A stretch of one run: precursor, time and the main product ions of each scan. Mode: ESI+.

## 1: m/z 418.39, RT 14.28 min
312.32  100,
418.39  87,
268.30  31,
416.31  28,
313.33  27,
268.26  18,
133.93  16,
176.16  15,
400.37  14,
98.05  13,
234.03  13,
293.04  13,
125.99  12,
251.08  12,
166.04  12,
216.90  12,
299.89  12,
227.09  12,
292.80  12,
415.30  12,
276.95  12,
312.39  12

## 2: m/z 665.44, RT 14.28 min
622.03  100,
665.44  66,
663.46  25,
623.03  17,
539.99  15,
623.07  12,
623.37  11,
157.10  10,
243.23  10,
131.09  10,
199.10  10,
516.37  10,
165.11  10,
541.01  10,
221.16  9,
102.07  9,
176.01  9,
128.96  9,
282.09  9,
519.39  8,
662.43  8,
165.29  8

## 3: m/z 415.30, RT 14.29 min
415.30  100,
312.33  42,
413.32  34,
268.30  23,
266.65  11,
270.22  10,
412.30  10,
121.11  9,
272.86  9,
218.86  9,
191.00  9,
164.16  9,
311.89  9,
242.52  8,
127.99  8,
262.11  8,
359.17  8,
356.76  8,
353.84  8,
249.05  8,
284.13  8,
309.83  8

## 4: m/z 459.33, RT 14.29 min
459.33  100,
457.35  23,
456.33  22,
312.32  21,
459.40  20,
313.32  12,
399.27  11,
456.93  11,
261.85  10,
394.29  10,
197.01  9,
298.24  9,
312.37  9,
175.08  9,
217.85  9,
162.97  9,
189.02  8,
289.06  8,
294.22  8,
343.45  8,
122.02  8,
178.16  8

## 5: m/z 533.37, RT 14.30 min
533.36  100,
531.38  44,
149.04  14,
281.05  10,
512.80  9,
299.06  9,
533.29  9,
279.10  9,
364.77  8,
254.26  8,
257.04  8,
281.10  8,
138.98  8,
298.98  8,
318.10  8,
340.37  8,
138.03  8,
447.16  8,
394.21  8,
343.21  7,
387.01  7,
404.59  7

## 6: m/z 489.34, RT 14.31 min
489.34  100,
487.36  69,
321.13  19,
489.42  14,
173.14  10,
402.71  10,
138.04  9,
214.15  9,
146.04  9,
309.18  9,
296.32  8,
302.02  8,
109.10  8,
139.03  8,
197.07  8,
239.15  8,
487.42  8,
225.99  8,
411.10  8,
224.03  8,
334.16  8,
436.21  8

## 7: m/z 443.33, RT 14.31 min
443.33  100,
338.34  24,
366.07  13,
340.37  12,
229.98  12,
441.37  10,
440.33  9,
305.15  9,
172.98  9,
341.04  9,
201.06  9,
189.00  9,
158.07  8,
240.95  8,
293.04  8,
279.90  8,
291.58  8,
325.05  8,
443.42  8,
277.11  7,
159.97  7,
384.25  7

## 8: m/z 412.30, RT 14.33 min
412.30  100,
289.16  8,
226.06  5,
213.62  4,
127.99  4,
260.05  4,
173.10  4,
373.11  4,
107.37  4,
318.14  4,
235.86  4,
190.10  4,
203.89  4,
227.03  4,
149.02  4,
213.05  4,
285.48  4,
144.00  4,
144.57  4,
151.16  4,
191.18  4,
219.92  3

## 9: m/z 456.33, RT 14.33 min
456.33  100,
454.36  8,
276.94  7,
217.11  7,
139.99  6,
248.92  6,
206.65  6,
274.42  5,
406.28  5,
174.95  5,
268.25  5,
336.31  5,
127.03  5,
255.07  5,
371.21  5,
142.99  5,
276.47  5,
456.40  5,
150.75  5,
300.51  5,
337.11  5,
247.83  4

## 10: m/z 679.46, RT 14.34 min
679.46  100,
221.76  5,
158.59  5,
150.59  5,
287.20  5,
482.92  5,
189.00  4,
133.59  4,
677.38  4,
168.10  4,
179.10  4,
677.48  4,
205.14  4,
133.09  4,
194.12  4,
440.26  4,
523.24  4,
127.99  4,
258.14  4,
238.13  4,
676.83  4,
461.28  4

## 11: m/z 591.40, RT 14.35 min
591.41  100,
589.43  11,
310.31  7,
133.09  6,
219.16  4,
331.21  3,
136.12  3,
176.99  3,
382.95  3,
178.69  3,
166.09  3,
230.43  3,
287.17  3,
379.27  3,
555.83  3,
349.18  3,
209.16  3,
210.58  3,
292.23  3,
407.17  3,
368.22  3,
469.28  3

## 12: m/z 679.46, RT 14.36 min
679.46  100,
677.47  3,
228.68  2,
150.97  2,
486.14  2,
660.67  2,
362.21  2,
117.37  2,
146.10  2,
200.17  2,
177.11  2,
147.10  2,
395.33  2,
582.56  2,
494.39  2,
225.63  2,
230.13  2,
221.16  2,
289.09  2,
48.69  2,
173.07  2,
257.99  2

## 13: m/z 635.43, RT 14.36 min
635.43  100,
633.46  5,
133.09  3,
635.58  2,
417.25  2,
632.49  2,
155.10  2,
363.19  2,
261.08  2,
522.31  2,
449.75  2,
259.25  2,
505.34  2,
232.13  2,
108.09  2,
287.70  2,
476.93  2,
93.56  2,
117.09  2,
164.03  2,
434.34  2,
195.49  2

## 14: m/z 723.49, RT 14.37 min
723.48  100,
721.49  81,
720.49  37,
721.00  33,
144.08  28,
133.09  20,
177.11  19,
526.89  17,
155.10  17,
721.42  16,
113.08  16,
216.63  16,
487.82  16,
250.18  15,
382.25  15,
701.95  15,
269.09  15,
243.23  14,
137.05  14,
179.02  14,
261.65  14,
302.13  13

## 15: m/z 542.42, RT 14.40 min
133.08  100,
540.35  95,
539.35  79,
540.86  64,
177.11  47,
309.17  41,
542.40  40,
149.39  39,
529.39  39,
354.05  38,
425.44  37,
140.80  37,
540.43  36,
138.98  36,
247.17  36,
349.37  34,
205.10  33,
244.19  33,
348.98  33,
124.08  32,
181.98  32,
217.07  32

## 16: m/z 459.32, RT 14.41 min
459.32  100,
457.34  18,
456.32  3,
268.29  3,
268.26  3,
338.81  2,
457.39  2,
343.06  2,
272.14  2,
422.75  2,
115.96  2,
300.96  2,
134.09  2,
451.77  2,
245.04  2,
135.96  2,
152.00  2,
166.62  2,
372.72  2,
135.11  2,
167.97  2,
455.35  2

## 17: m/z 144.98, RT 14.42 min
103.95  100,
121.96  90,
131.96  76,
123.96  54,
133.96  31,
105.95  30,
132.96  6,
120.24  5,
122.00  5,
77.60  5,
119.48  5,
123.99  5,
122.96  4,
58.01  4,
123.64  4,
79.98  4,
86.53  4,
118.96  4,
121.91  4,
125.88  4,
133.78  3,
118.63  3

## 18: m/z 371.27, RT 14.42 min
371.27  100,
369.28  16,
149.13  6,
312.32  6,
161.07  5,
278.52  4,
369.35  4,
141.96  4,
160.01  4,
251.36  4,
147.11  3,
176.32  3,
217.10  3,
95.09  3,
100.99  3,
137.13  3,
194.91  3,
261.06  3,
219.66  3,
370.92  3,
294.24  3,
97.07  3

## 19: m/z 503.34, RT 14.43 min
503.35  100,
501.36  63,
268.26  24,
376.84  15,
311.46  13,
229.98  12,
332.43  12,
135.08  12,
193.10  12,
334.25  12,
206.09  11,
209.89  11,
101.06  11,
161.12  11,
308.54  11,
168.05  11,
231.24  11,
487.25  11,
133.08  11,
361.92  11,
305.10  11,
316.17  11

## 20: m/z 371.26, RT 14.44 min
371.26  100,
369.28  24,
268.25  20,
369.38  9,
133.92  6,
263.16  6,
333.11  5,
144.98  5,
260.17  5,
309.26  5,
207.45  5,
95.08  5,
165.12  5,
291.12  5,
137.00  5,
149.01  5,
368.51  5,
302.14  5,
182.88  4,
260.43  4,
78.61  4,
200.99  4

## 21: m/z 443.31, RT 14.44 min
443.31  100,
340.34  13,
296.32  7,
440.31  6,
441.33  5,
277.10  4,
397.69  4,
106.29  4,
228.11  3,
139.02  3,
338.39  3,
140.00  3,
116.97  3,
200.01  3,
120.05  3,
299.08  3,
184.88  3,
143.99  3,
262.99  3,
296.28  3,
184.96  3,
255.12  3

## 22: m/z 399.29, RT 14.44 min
399.29  100,
340.34  11,
115.96  10,
247.92  7,
397.29  7,
399.35  7,
296.31  7,
117.95  6,
287.93  5,
126.96  5,
162.97  5,
116.97  5,
319.96  5,
295.97  5,
233.07  4,
131.96  4,
309.27  4,
153.17  4,
159.97  4,
132.46  4,
123.95  4,
147.00  4

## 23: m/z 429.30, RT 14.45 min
429.30  100,
311.28  8,
427.32  5,
121.96  5,
139.98  5,
133.93  4,
184.86  4,
123.11  3,
400.79  3,
348.70  3,
141.36  3,
187.02  3,
189.04  3,
408.12  3,
231.97  3,
344.12  3,
322.07  3,
171.97  3,
261.12  3,
229.91  3,
240.97  3,
75.45  3

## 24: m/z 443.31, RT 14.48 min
443.31  100,
440.32  11,
441.32  4,
277.09  4,
443.27  3,
296.31  3,
261.12  3,
340.34  2,
296.28  2,
152.99  2,
269.20  2,
227.20  2,
234.14  2,
229.91  2,
302.14  2,
309.16  2,
62.68  2,
168.93  2,
191.00  2,
443.45  2,
155.95  2,
192.05  2

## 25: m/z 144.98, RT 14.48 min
121.96  100,
131.96  86,
103.95  74,
123.96  40,
105.95  33,
133.95  28,
132.96  7,
104.95  6,
122.97  5,
103.88  4,
45.05  4,
121.81  4,
133.98  4,
93.91  4,
77.51  4,
121.99  4,
62.19  4,
123.77  4,
131.54  4,
69.48  4,
73.09  3,
88.02  3

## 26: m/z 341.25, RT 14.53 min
341.25  100,
108.06  15,
229.11  13,
192.99  12,
269.89  12,
139.02  11,
282.26  11,
135.99  11,
284.30  10,
181.00  10,
143.08  10,
118.97  10,
174.98  9,
175.14  9,
156.99  9,
235.89  9,
303.29  9,
341.21  9,
138.29  9,
158.97  9,
179.42  9,
191.14  9

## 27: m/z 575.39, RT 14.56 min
575.39  100,
572.83  9,
573.41  8,
572.32  5,
297.22  5,
573.83  5,
573.33  4,
475.30  3,
332.19  2,
147.03  2,
575.26  2,
575.31  2,
207.11  2,
314.11  2,
393.19  2,
288.17  2,
346.67  2,
160.05  2,
117.09  2,
144.11  2,
532.67  2,
572.02  2

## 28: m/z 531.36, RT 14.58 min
531.36  100,
528.30  21,
529.38  18,
528.80  18,
529.31  9,
506.29  5,
528.37  4,
296.28  4,
365.14  4,
316.16  3,
317.16  3,
450.45  3,
133.09  3,
203.46  3,
529.82  3,
133.59  3,
231.95  3,
235.03  3,
322.42  3,
384.33  3,
528.45  3,
201.09  2

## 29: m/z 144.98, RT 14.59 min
121.96  100,
131.96  73,
103.95  65,
123.96  54,
133.95  48,
105.95  46,
122.96  9,
144.97  6,
50.61  4,
50.27  3,
66.81  3,
70.83  3,
94.76  3,
124.44  3

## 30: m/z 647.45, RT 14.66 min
647.45  100,
645.47  5,
177.10  4,
175.13  3,
645.74  3,
102.06  2,
229.20  2,
183.10  2,
199.09  2,
141.16  2,
446.28  2,
133.08  2,
644.40  2,
233.17  2,
155.17  2,
178.43  2,
265.16  2,
431.25  2,
285.19  2,
601.41  2,
250.18  2,
645.38  2

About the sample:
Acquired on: maXis
Method: aqueous extract, maXis
Run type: blank
Study: Human dataset
Tags: Human, Gastrointestinal tract
MassIVE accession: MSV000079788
